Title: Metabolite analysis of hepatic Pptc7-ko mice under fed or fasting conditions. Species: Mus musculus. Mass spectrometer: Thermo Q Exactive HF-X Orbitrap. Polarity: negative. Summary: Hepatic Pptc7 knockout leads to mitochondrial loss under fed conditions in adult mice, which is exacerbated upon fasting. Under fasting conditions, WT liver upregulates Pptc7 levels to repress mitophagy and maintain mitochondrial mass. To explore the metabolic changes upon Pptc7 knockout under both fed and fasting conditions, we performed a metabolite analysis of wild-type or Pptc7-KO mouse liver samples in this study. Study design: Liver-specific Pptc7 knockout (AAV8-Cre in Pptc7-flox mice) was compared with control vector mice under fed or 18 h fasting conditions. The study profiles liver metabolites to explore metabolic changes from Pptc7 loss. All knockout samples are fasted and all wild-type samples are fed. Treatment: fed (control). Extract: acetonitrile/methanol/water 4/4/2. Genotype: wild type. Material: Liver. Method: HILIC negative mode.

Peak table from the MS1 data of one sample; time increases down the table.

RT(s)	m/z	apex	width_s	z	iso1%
715	256.966	4.3e6	9	-	-
715	646.876	3.0e6	6	1	13
715	270.935	2.6e6	16	-	-
715	408.911	1.5e6	7	1	16
715	428.856	1.4e6	8	-	-
715	504.845	9.5e5	9	1	18
715	355.919	7.9e5	6	-	-
715	435.951	7.7e5	10	-	-
715	744.853	7.3e5	6	-	-
715	534.923	6.9e5	10	-	-
715	252.039	6.7e5	6	-	-
715	353.209	6.4e5	9	-	-
715	454.917	6.3e5	7	-	-
715	686.811	5.8e5	7	-	-
715	338.929	7.4e5	6	-	-
716	139.975	2.6e6	7	-	-
716	187.001	9.3e5	7	-	-
717	532.925	2.2e6	9	-	-
717	255.971	2.2e6	9	-	-
717	436.945	1.2e6	10	1	16
717	564.866	1.2e6	9	1	17
717	308.891	1.0e6	10	-	-
717	356.940	7.0e5	8	-	-
717	388.911	6.1e5	9	-	-
718	156.509	1.2e6	6	-	-
718	157.473	1.2e6	3	-	-
718	630.902	9.1e5	9	-	-
719	88.039	2.0e6	5	-	-
719	157.094	6.9e5	5	-	-
719	156.888	9.3e5	11	-	-
720	157.028	1.7e6	14	-	-
722	516.950	1.3e6	5	1	14
722	240.992	1.1e6	10	-	-
722	390.893	6.8e5	6	1	19
722	314.905	6.2e5	6	-	-
723	88.039	1.9e6	26	-	-
723	376.963	5.9e5	6	-	-
724	418.974	4.8e6	7	1	13
724	500.977	2.1e6	7	-	-
725	374.919	9.6e5	12	-	-
